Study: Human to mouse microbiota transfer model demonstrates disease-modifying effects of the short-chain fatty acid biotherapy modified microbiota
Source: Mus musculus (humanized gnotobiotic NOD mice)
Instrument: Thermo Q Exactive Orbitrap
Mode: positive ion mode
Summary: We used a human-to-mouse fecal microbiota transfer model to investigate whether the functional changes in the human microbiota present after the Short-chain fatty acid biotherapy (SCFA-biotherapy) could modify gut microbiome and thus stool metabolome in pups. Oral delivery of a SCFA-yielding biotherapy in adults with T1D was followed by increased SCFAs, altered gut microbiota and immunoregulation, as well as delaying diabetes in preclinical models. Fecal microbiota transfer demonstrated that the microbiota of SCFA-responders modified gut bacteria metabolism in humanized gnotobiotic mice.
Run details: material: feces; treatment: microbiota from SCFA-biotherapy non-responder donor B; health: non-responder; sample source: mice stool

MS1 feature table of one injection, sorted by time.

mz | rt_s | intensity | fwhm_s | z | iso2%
197.1291 | 1289 | 2.6e6 | 29 | 1 | -
115.0869 | 1289 | 2.4e6 | 12 | - | -
229.1664 | 1289 | 2.2e6 | 18 | - | -
259.1406 | 1289 | 1.8e6 | 20 | - | -
141.1138 | 1289 | 1.4e6 | 93 | - | -
301.1397 | 1290 | 4.0e6 | 24 | 1 | -
389.1928 | 1290 | 1.5e6 | 15 | - | -
242.1617 | 1292 | 2.9e6 | 16 | 1 | -
177.1235 | 1292 | 1.5e6 | 15 | - | -
162.0766 | 1293 | 3.7e6 | 34 | - | -
238.1356 | 1293 | 2.9e6 | 14 | - | -
318.1779 | 1293 | 2.0e6 | 16 | - | -
381.1877 | 1293 | 1.0e6 | 20 | - | -
407.1295 | 1294 | 3.3e6 | 15 | 1 | -
329.1519 | 1294 | 1.5e6 | 15 | - | -
164.1286 | 1297 | 3.9e6 | 21 | - | -
343.1982 | 1297 | 3.4e6 | 17 | 1 | -
315.1549 | 1297 | 1.6e6 | 31 | - | -
454.2042 | 1298 | 3.9e6 | 22 | 1 | -
399.1886 | 1298 | 2.7e6 | 16 | 1 | -
186.1244 | 1298 | 2.2e6 | 19 | - | -
274.1397 | 1298 | 1.9e6 | 34 | - | -
360.1652 | 1298 | 1.6e6 | 29 | - | -
316.1876 | 1298 | 1.1e6 | 14 | 1 | -
393.1873 | 1298 | 1.1e6 | 17 | 1 | -
276.1560 | 1299 | 1.8e6 | 55 | - | -
167.1184 | 1299 | 1.7e6 | 18 | - | -
254.1502 | 1299 | 1.2e6 | 16 | - | -
192.6164 | 1299 | 1.2e6 | 15 | - | -
122.0813 | 1299 | 1.2e6 | 29 | - | -
252.1347 | 1301 | 3.8e6 | 15 | - | -
144.1023 | 1302 | 2.3e6 | 15 | - | -
211.1447 | 1302 | 1.2e6 | 20 | - | -
423.1984 | 1302 | 1.1e6 | 14 | - | -
354.1819 | 1303 | 1.4e6 | 56 | - | -
233.1380 | 1303 | 1.2e6 | 16 | 2 | -
152.0922 | 1304 | 2.6e6 | 27 | 1 | -
181.1341 | 1305 | 2.5e6 | 22 | 1 | -
256.1294 | 1305 | 1.2e6 | 13 | - | -
117.1025 | 1307 | 2.0e6 | 21 | 1 | -
260.1501 | 1307 | 9.8e5 | 33 | - | -
216.1348 | 1310 | 2.3e6 | 21 | 1 | -
453.1352 | 1314 | 1.1e6 | 16 | 1 | -
289.1393 | 1315 | 4.3e6 | 18 | 1 | -
234.1343 | 1316 | 2.1e6 | 36 | - | -
189.1353 | 1318 | 3.6e6 | 19 | - | -
345.1470 | 1318 | 1.2e6 | 17 | 1 | -
135.0920 | 1318 | 1.1e6 | 46 | - | -
219.1345 | 1319 | 2.2e6 | 26 | - | -
179.1167 | 1319 | 1.0e6 | 22 | 2 | -
97.9915 | 1320 | 4.4e6 | 51 | - | -
422.1283 | 1321 | 9.8e5 | 18 | - | -
423.1245 | 1322 | 3.8e6 | 16 | 1 | 7
379.1714 | 1325 | 1.4e6 | 18 | 1 | -
337.1719 | 1325 | 1.1e6 | 18 | - | -
439.1930 | 1326 | 1.5e6 | 15 | - | -
275.1720 | 1328 | 2.5e6 | 17 | - | -
226.0870 | 1330 | 1.4e6 | 17 | 1 | -
147.1009 | 1330 | 1.3e6 | 13 | - | -
169.0953 | 1331 | 4.3e6 | 16 | 1 | -
191.0772 | 1331 | 9.8e5 | 16 | - | -
191.1033 | 1332 | 3.0e6 | 15 | 1 | -
148.1103 | 1332 | 1.3e6 | 13 | - | -
129.1026 | 1333 | 2.9e6 | 18 | 1 | -
358.2011 | 1333 | 2.8e6 | 16 | 1 | -
155.1275 | 1334 | 2.4e6 | 14 | - | -
147.1254 | 1334 | 1.2e6 | 14 | - | -
147.1035 | 1334 | 1.0e6 | 14 | - | -
200.1400 | 1335 | 1.0e6 | 17 | - | -
241.1189 | 1342 | 1.0e6 | 27 | - | -
335.1581 | 1343 | 1.1e6 | 15 | 1 | -
378.1764 | 1354 | 2.5e6 | 48 | - | -
247.1407 | 1354 | 2.3e6 | 31 | - | -
117.1025 | 1362 | 1.0e6 | 24 | 1 | -
165.1028 | 1371 | 1.2e6 | 45 | - | -
97.9915 | 1372 | 4.3e6 | 18 | - | -
97.9915 | 1383 | 4.2e6 | 4 | - | -
256.1774 | 1385 | 2.7e6 | 77 | - | -
292.1510 | 1385 | 2.0e6 | 56 | - | -
250.1294 | 1392 | 1.5e6 | 41 | - | -
97.9915 | 1396 | 4.4e6 | 19 | - | -
146.1292 | 1405 | 1.7e6 | 49 | - | -
175.1354 | 1405 | 1.4e6 | 21 | - | -
176.1163 | 1406 | 2.2e6 | 23 | - | -
219.1093 | 1406 | 1.8e6 | 20 | 1 | -
175.1320 | 1406 | 1.2e6 | 10 | - | -
175.1446 | 1406 | 1.1e6 | 7 | - | -
116.0708 | 1408 | 1.0e6 | 33 | - | -
386.2074 | 1409 | 1.8e6 | 18 | - | -
123.0555 | 1430 | 1.9e6 | 65 | - | -
215.0936 | 1430 | 1.2e6 | 84 | - | -
255.0981 | 1433 | 3.8e6 | 64 | 1 | -
98.0602 | 1433 | 1.6e6 | 11 | 1 | -
97.9915 | 1437 | 4.8e6 | 46 | - | -
98.0602 | 1439 | 1.7e6 | 17 | - | -
167.0821 | 1443 | 1.1e6 | 32 | 1 | -
218.1141 | 1448 | 1.8e6 | 79 | 1 | -
258.1566 | 1450 | 2.6e6 | 46 | - | -
228.1461 | 1471 | 3.7e6 | 64 | - | -
161.0921 | 1521 | 2.2e6 | 34 | - | -
244.1410 | 1537 | 3.4e6 | 73 | 1 | -
137.0713 | 1544 | 3.6e6 | 56 | - | -
97.9915 | 1581 | 4.5e6 | 172 | - | -
214.1304 | 1619 | 3.0e6 | 35 | 1 | -
234.0778 | 1624 | 3.8e6 | 111 | 1 | -
317.1729 | 1625 | 2.9e6 | 7 | 1 | -
312.2175 | 1626 | 1.3e6 | 10 | 1 | -
165.0552 | 1627 | 3.1e6 | 9 | 1 | -
183.0659 | 1627 | 2.4e6 | 9 | 1 | -
294.2069 | 1627 | 1.6e6 | 11 | 1 | -
277.1805 | 1627 | 1.4e6 | 10 | 1 | -
104.0708 | 1627 | 1.3e6 | 20 | - | -
203.1075 | 1627 | 1.0e6 | 10 | 1 | -
161.0971 | 1628 | 2.1e6 | 10 | 1 | -
196.9551 | 1628 | 1.8e6 | 8 | - | -
309.1665 | 1628 | 1.6e6 | 11 | 1 | -
221.1178 | 1628 | 1.5e6 | 10 | 1 | -
296.2228 | 1628 | 1.3e6 | 9 | 1 | -
102.0916 | 1629 | 2.6e6 | 12 | 1 | -
274.9325 | 1630 | 1.3e6 | 7 | - | -
171.1134 | 1632 | 2.9e6 | 133 | - | -
349.2653 | 1638 | 1.5e6 | 20 | 2 | -
194.1183 | 1644 | 2.1e6 | 41 | - | -
207.1597 | 1645 | 1.5e6 | 21 | - | -
272.2591 | 1645 | 1.4e6 | 15 | - | -
253.1919 | 1645 | 1.3e6 | 21 | - | -
497.3386 | 1646 | 4.5e6 | 28 | 1 | -
351.2509 | 1646 | 4.4e6 | 24 | 1 | -
400.2448 | 1646 | 4.3e6 | 28 | - | -
223.0972 | 1646 | 3.4e6 | 22 | 1 | -
343.1545 | 1646 | 2.2e6 | 24 | - | -
209.1654 | 1646 | 1.7e6 | 22 | - | -
238.1809 | 1646 | 1.6e6 | 20 | - | -
234.1858 | 1646 | 1.5e6 | 23 | - | -
304.2487 | 1646 | 1.4e6 | 16 | - | -
340.3157 | 1646 | 1.3e6 | 7 | - | -
256.1550 | 1646 | 1.3e6 | 18 | - | -
243.2072 | 1646 | 1.3e6 | 22 | - | -
228.1964 | 1647 | 4.8e6 | 22 | - | -
149.0238 | 1647 | 4.6e6 | 31 | - | -
279.1595 | 1647 | 4.5e6 | 16 | - | -
278.2133 | 1647 | 4.1e6 | 15 | - | -
144.1387 | 1647 | 3.7e6 | 19 | 1 | -
697.5417 | 1647 | 3.7e6 | 27 | - | -
177.0552 | 1647 | 3.7e6 | 19 | 1 | -
383.2179 | 1647 | 3.2e6 | 27 | 1 | -
360.1816 | 1647 | 2.7e6 | 21 | 1 | -
172.1337 | 1647 | 2.4e6 | 38 | - | -
220.1337 | 1647 | 2.2e6 | 23 | - | -
192.1390 | 1647 | 1.5e6 | 21 | 1 | -
295.2385 | 1647 | 1.4e6 | 14 | - | -
155.1183 | 1647 | 1.4e6 | 21 | - | -
343.2947 | 1647 | 1.4e6 | 10 | - | -
199.1700 | 1647 | 1.3e6 | 18 | - | -
462.3513 | 1647 | 1.2e6 | 18 | - | -
254.1755 | 1647 | 1.2e6 | 18 | - | -
229.1820 | 1647 | 1.1e6 | 28 | - | -
340.1793 | 1647 | 1.0e6 | 16 | - | -
197.1292 | 1647 | 9.9e5 | 24 | - | -
227.6777 | 1648 | 2.3e6 | 37 | - | -
217.1079 | 1648 | 1.6e6 | 58 | - | -
238.1447 | 1648 | 1.5e6 | 24 | - | -
222.1494 | 1649 | 3.3e6 | 20 | 1 | -
172.1701 | 1649 | 2.2e6 | 18 | 1 | -
114.0916 | 1649 | 1.8e6 | 23 | - | -
316.1892 | 1649 | 1.4e6 | 21 | - | -
275.1759 | 1649 | 1.0e6 | 20 | - | -
227.1997 | 1649 | 1.0e6 | 23 | - | -
338.3422 | 1649 | 9.8e5 | 19 | - | -
212.1652 | 1650 | 1.5e6 | 17 | - | -
453.2920 | 1650 | 1.4e6 | 24 | - | -
393.3127 | 1650 | 1.3e6 | 18 | - | -
166.0869 | 1650 | 1.2e6 | 10 | - | -
85.0641 | 1650 | 1.2e6 | 31 | - | -
405.1995 | 1650 | 1.1e6 | 28 | - | -
234.1341 | 1650 | 1.1e6 | 18 | - | -
698.5445 | 1650 | 1.0e6 | 13 | - | -
701.4951 | 1651 | 2.7e6 | 22 | 1 | -
453.3974 | 1651 | 1.4e6 | 27 | - | -
401.2480 | 1651 | 1.1e6 | 25 | - | -
475.3260 | 1652 | 2.1e6 | 24 | - | -
340.2169 | 1653 | 2.4e6 | 32 | 2 | -
453.2786 | 1653 | 1.7e6 | 25 | - | -
340.3287 | 1653 | 1.5e6 | 28 | 2 | -
331.7561 | 1654 | 1.5e6 | 25 | - | -
123.0556 | 1654 | 1.5e6 | 36 | - | -
100.0759 | 1654 | 1.2e6 | 44 | - | -
208.1704 | 1654 | 1.0e6 | 17 | - | -
340.3164 | 1656 | 1.1e6 | 11 | - | -
225.1968 | 1658 | 2.9e6 | 20 | - | -
180.1026 | 1659 | 1.5e6 | 21 | - | -
340.1799 | 1666 | 1.1e6 | 6 | - | -
198.0050 | 1669 | 1.3e6 | 15 | - | -
340.1922 | 1686 | 1.3e6 | 9 | 2 | -
277.2302 | 1693 | 2.0e6 | 57 | - | -
340.2943 | 1693 | 1.2e6 | 9 | - | -
340.2265 | 1703 | 2.1e6 | 36 | - | -
340.2041 | 1703 | 1.1e6 | 21 | - | -
331.2547 | 1705 | 3.1e6 | 85 | 1 | -
112.0872 | 1705 | 2.1e6 | 106 | - | -
340.3283 | 1706 | 2.2e6 | 7 | 2 | -
340.1805 | 1706 | 1.9e6 | 5 | - | -
682.5210 | 1706 | 1.2e6 | 32 | - | -
340.8051 | 1706 | 1.0e6 | 32 | - | -
701.4949 | 1707 | 2.6e6 | 32 | 1 | -
351.7521 | 1708 | 1.7e6 | 36 | - | -
340.3160 | 1709 | 1.4e6 | 10 | 2 | -
340.2943 | 1711 | 1.4e6 | 22 | - | -
151.0329 | 1758 | 1.7e6 | 21 | 1 | 5
103.0869 | 1806 | 1.0e6 | 4 | - | -
